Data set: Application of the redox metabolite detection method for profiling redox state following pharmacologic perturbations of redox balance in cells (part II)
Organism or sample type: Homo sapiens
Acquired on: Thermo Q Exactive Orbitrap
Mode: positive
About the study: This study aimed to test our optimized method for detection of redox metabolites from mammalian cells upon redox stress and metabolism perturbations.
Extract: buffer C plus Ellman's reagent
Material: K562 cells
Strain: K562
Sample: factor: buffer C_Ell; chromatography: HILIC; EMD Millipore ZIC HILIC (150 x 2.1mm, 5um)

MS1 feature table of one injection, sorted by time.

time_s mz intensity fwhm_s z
1038 212.105 5.6e4 24 -
1038 146.171 4.9e4 13 -
1038 709.645 4.7e4 20 -
1041 213.159 4.6e4 31 -
1043 383.217 4.6e4 177 -
1045 198.001 1.0e5 204 -
1045 376.891 5.4e4 169 -
1047 458.689 1.1e5 92 2
1049 139.018 6.0e4 70 -
1052 212.105 5.1e4 26 -
1056 146.171 5.3e4 28 -
1058 257.152 4.5e4 59 -
1060 146.159 5.4e4 28 -
1065 212.086 4.7e4 44 -
1067 146.159 5.8e4 20 -
1069 710.219 7.9e4 28 -
1069 102.013 5.4e4 173 -
1071 197.017 8.8e4 186 -
1071 174.001 4.4e4 110 -
1074 414.005 7.4e4 276 -
1076 163.133 1.6e5 280 -
1076 296.925 1.3e5 156 -
1078 119.085 1.2e5 9 -
1078 169.122 5.2e4 254 -
1078 152.128 5.1e4 123 -
1078 125.036 4.9e4 241 -
1078 120.972 4.6e4 66 -
1078 171.099 4.6e4 9 -
1080 146.159 5.3e4 20 -
1082 153.091 4.5e4 52 -
1082 146.171 4.5e4 26 -
1084 124.087 5.1e5 37 -
1084 362.897 5.8e4 101 -
1084 212.105 5.6e4 15 -
1087 143.039 2.4e5 232 -
1087 214.939 4.6e4 90 -
1089 136.950 9.2e4 234 -
1093 119.039 5.3e4 107 -
1095 119.085 1.2e5 18 -
1095 120.023 6.3e4 140 -
1098 162.929 1.6e5 243 -
1098 218.948 1.4e5 103 -
1106 144.927 8.4e4 83 -
1106 139.018 5.4e4 18 -
1109 621.317 7.6e4 18 -
1109 181.939 7.3e4 26 -
1109 710.219 6.3e4 13 -
1109 212.084 5.7e4 79 -
1109 145.049 5.3e4 72 -
1109 284.920 4.6e4 48 -
1109 212.086 4.4e4 11 -
1111 124.087 5.1e5 119 -
1111 164.930 3.2e5 250 -
1111 186.944 1.2e5 101 -
1111 621.441 7.5e4 13 -
1111 141.091 5.8e4 252 -
1113 186.912 2.7e5 20 -
1113 202.921 2.7e5 81 -
1113 140.971 2.3e5 79 -
1113 180.964 1.9e5 39 -
1113 268.893 1.8e5 31 -
1113 226.936 8.6e4 39 -
1113 206.943 7.3e4 33 -
1113 242.914 6.0e4 13 -
1115 226.904 2.2e5 13 -
1115 308.885 1.8e5 15 -
1115 374.857 1.6e5 13 -
1115 266.896 1.6e5 13 -
1115 484.895 1.5e5 28 -
1115 286.928 1.3e5 13 -
1115 414.849 1.2e5 17 -
1115 332.868 1.1e5 11 -
1115 378.878 1.1e5 24 -
1115 444.850 7.8e4 9 -
1115 482.822 7.3e4 11 -
1115 378.904 7.0e4 17 -
1115 358.879 6.6e4 9 -
1115 352.899 5.6e4 11 -
1117 147.162 1.3e5 330 -
1117 484.843 1.2e5 20 -
1117 546.793 1.0e5 11 -
1117 590.807 8.3e4 9 -
1117 652.756 7.9e4 11 -
1117 418.871 7.2e4 11 -
1117 146.159 7.2e4 13 -
1117 146.171 6.7e4 13 -
1117 398.840 5.6e4 15 -
1117 398.872 5.2e4 17 -
1120 531.816 8.8e4 9 -
1120 551.812 7.2e4 9 -
1120 215.223 6.4e4 125 -
1120 498.830 6.1e4 9 -
1124 130.957 2.9e5 9 -
1124 195.101 1.3e5 280 -
1124 130.142 8.8e4 57 -
1124 125.096 4.5e4 250 -
1124 139.075 4.3e4 9 -
1126 582.272 1.4e5 15 -
1126 678.770 9.9e4 9 -
1126 291.639 6.4e4 9 -
1128 128.948 8.9e5 11 -
1128 140.068 9.9e4 11 -
1130 316.187 6.0e5 36 -
1130 296.050 1.2e5 11 -
1130 136.021 1.2e5 280 -
1130 845.773 1.2e5 6 -
1130 217.104 1.0e5 17 -
1130 158.096 8.2e4 276 -
1130 128.942 7.0e4 11 -
1132 403.885 5.1e5 21 -
1132 875.774 4.9e5 21 -
1132 128.992 3.6e5 13 -
1132 169.949 3.2e5 28 -
1132 897.755 3.1e5 21 -
1132 888.738 2.5e5 21 -
1132 256.058 1.9e5 34 -
1132 750.301 1.7e5 11 -
1132 638.795 1.7e5 23 -
1132 721.776 1.6e5 21 -
1132 930.728 1.3e5 11 -
1132 976.664 1.2e5 13 -
1132 102.055 7.2e4 30 -
1135 519.838 1.0e6 21 -
1135 466.841 1.0e6 17 -
1135 236.921 9.3e5 26 -
1135 561.827 8.2e5 19 -
1135 729.792 7.7e5 19 -
1135 928.756 7.7e5 21 -
1135 413.872 6.7e5 19 -
1135 360.877 6.0e5 21 -
1135 685.827 5.9e5 19 -
1135 667.791 5.9e5 17 -
1135 477.845 5.8e5 19 -
1135 813.773 5.4e5 21 -
1135 425.866 5.0e5 21 -
1135 811.801 4.1e5 21 -
1135 694.846 3.7e5 23 -
1135 954.683 3.5e5 26 -
1135 234.927 3.5e5 23 -
1135 659.776 3.4e5 19 1
1135 677.812 3.0e5 19 -
1135 751.772 3.0e5 23 -
1135 837.726 3.0e5 23 -
1135 582.338 2.9e5 13 -
1135 948.764 2.8e5 13 -
1135 274.922 2.8e5 26 -
1135 517.864 2.8e5 17 -
1135 128.969 2.8e5 17 -
1135 542.321 2.6e5 11 -
1135 464.856 2.6e5 17 -
1135 666.320 2.4e5 13 -
1135 805.758 2.4e5 19 -
1135 877.745 2.2e5 21 -
1135 551.338 2.1e5 11 -
1135 773.754 2.1e5 15 -
1135 593.330 2.1e5 17 -
1135 677.310 2.0e5 15 -
1135 128.963 2.0e5 11 -
1135 102.974 1.9e5 26 -
1135 157.083 1.9e5 28 -
1135 475.873 1.7e5 9 -
1135 562.328 1.6e5 13 -
1135 425.365 1.6e5 9 -
1135 297.920 1.5e5 26 -
1135 307.895 1.2e5 6 -
1135 292.920 1.2e5 11 -
1135 72.757 1.1e5 17 -
1135 77.643 9.1e4 9 -
1135 104.070 8.0e4 9 -
1137 906.774 9.9e5 19 1
1137 696.818 9.5e5 17 -
1137 634.818 7.7e5 17 -
1137 603.819 7.2e5 19 -
1137 605.791 7.0e5 19 -
1137 528.855 6.6e5 21 -
1137 398.884 6.5e5 21 -
1137 800.810 6.0e5 19 -
1137 749.800 5.9e5 19 -
1137 718.801 5.9e5 19 -
1137 771.783 5.7e5 17 -
1137 780.801 5.3e5 23 -
1137 950.738 5.0e5 17 -
1137 128.914 4.9e5 9 -
1137 833.783 4.8e5 21 -
1137 674.836 4.7e5 19 -
1137 886.764 4.3e5 21 -
1137 848.719 4.1e5 19 -
1137 864.782 3.8e5 19 -
1137 932.701 3.7e5 19 -
1137 128.961 3.6e5 28 -
1137 625.786 3.6e5 28 -
1137 917.764 3.5e5 19 -
1137 835.755 3.1e5 15 -
1137 711.754 2.7e5 21 -
1137 795.736 2.3e5 13 -
1137 846.744 2.1e5 9 -
1137 613.338 2.1e5 13 -
1137 394.365 2.1e5 11 -
1137 822.740 2.0e5 15 -
1137 689.772 1.9e5 21 -
